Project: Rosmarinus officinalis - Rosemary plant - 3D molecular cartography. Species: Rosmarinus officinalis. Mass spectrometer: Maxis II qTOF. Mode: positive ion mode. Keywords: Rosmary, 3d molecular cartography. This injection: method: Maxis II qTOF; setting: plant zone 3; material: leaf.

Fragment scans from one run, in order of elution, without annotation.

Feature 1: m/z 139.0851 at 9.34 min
94.065 20
98.059 12
121.078 12
139.087 100

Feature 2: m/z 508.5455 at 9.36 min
312.317 4
508.545 100

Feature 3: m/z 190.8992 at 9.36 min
94.054 84
108.901 51
132.081 68
150.092 100
152.125 28
163.102 62
173.102 56
174.107 85
190.896 35

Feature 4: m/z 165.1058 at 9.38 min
83.062 25
124.086 55
138.145 27
148.086 100

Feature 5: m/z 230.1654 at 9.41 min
145.107 100
148.082 70

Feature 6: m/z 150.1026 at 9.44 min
110.083 4
150.101 100

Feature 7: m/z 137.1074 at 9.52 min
88.068 20
120.078 16
124.011 16
137.109 100

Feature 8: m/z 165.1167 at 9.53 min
107.060 94
124.096 78
125.067 100
147.094 70
148.091 78

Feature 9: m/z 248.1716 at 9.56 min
80.946 13
124.088 100
125.086 35
206.157 5
213.102 9
248.168 54

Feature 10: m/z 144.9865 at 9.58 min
89.883 1
96.941 2
103.956 7
113.990 1
121.967 100
131.961 13

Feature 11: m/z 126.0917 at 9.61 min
84.080 80
85.036 100

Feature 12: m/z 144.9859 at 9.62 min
70.881 1
77.874 2
103.957 22
114.075 4
117.957 2
121.966 100
131.962 29

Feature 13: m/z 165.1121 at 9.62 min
107.063 10
124.091 17
124.115 4
148.086 18
165.111 100

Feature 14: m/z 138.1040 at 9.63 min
71.907 10
96.081 5
97.076 7
138.104 100

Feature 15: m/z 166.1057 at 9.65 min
81.044 9
107.060 8
114.077 3
123.103 4
124.085 100
124.109 9
125.074 35
125.109 6
138.110 7
149.097 5

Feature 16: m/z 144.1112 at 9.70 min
85.038 14
103.955 20
115.966 15
118.965 10
121.967 100
131.963 10

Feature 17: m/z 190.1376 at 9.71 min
95.061 100

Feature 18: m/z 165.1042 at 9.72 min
83.061 51
85.961 38
94.063 52
107.058 38
124.082 43
125.094 51
148.083 100

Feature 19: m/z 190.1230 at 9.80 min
85.076 9
108.064 14
110.089 17
149.085 13
161.102 17
173.080 10
190.123 100

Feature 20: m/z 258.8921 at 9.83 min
90.977 100
91.004 7
190.820 7
191.240 5

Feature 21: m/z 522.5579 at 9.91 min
239.268 32
256.257 26
284.296 100

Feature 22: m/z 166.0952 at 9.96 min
108.064 5
123.014 5
124.086 65
124.938 1
125.085 11
148.103 3
149.087 4
151.864 3
166.097 100

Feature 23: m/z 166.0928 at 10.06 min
108.042 7
120.080 9
123.090 6
124.085 100
125.068 12
126.067 5
146.964 5
148.082 6

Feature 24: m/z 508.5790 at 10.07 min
256.308 18
268.307 4
508.581 100

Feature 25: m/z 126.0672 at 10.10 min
97.106 12
109.041 10
126.067 100

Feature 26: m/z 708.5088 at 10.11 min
251.050 14
327.082 19
383.134 10
404.999 11
439.201 47
495.276 23
496.272 20
551.332 73
591.284 15
607.405 42
663.444 76
664.480 4
687.141 12
708.514 100

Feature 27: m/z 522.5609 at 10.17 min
102.094 9
270.272 7
522.562 100

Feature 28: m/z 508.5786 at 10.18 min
501.628 100

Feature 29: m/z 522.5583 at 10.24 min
284.919 60
285.299 29
285.914 25
286.808 46
344.905 100
518.040 23
518.429 48

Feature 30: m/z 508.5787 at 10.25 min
256.292 18
281.264 9
498.486 16
508.572 100

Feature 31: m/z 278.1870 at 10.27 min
117.073 29
203.079 17
251.017 27
262.156 18
278.188 100

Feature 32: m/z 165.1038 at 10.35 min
83.047 15
99.095 61
107.059 59
123.091 45
124.085 51
129.851 100
143.165 36
148.086 53
149.067 59

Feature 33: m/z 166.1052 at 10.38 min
80.946 6
84.045 6
124.086 100
125.073 6
125.138 1
145.811 6
149.082 9
152.966 8

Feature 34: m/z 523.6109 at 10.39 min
523.605 100
524.034 10

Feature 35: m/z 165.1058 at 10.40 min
124.090 100
147.090 33

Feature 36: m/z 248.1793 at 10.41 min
124.091 100
125.092 58
127.079 22
166.113 18
188.117 11

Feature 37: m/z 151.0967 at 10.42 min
109.076 75
110.100 57
133.050 66
134.073 100
143.829 75
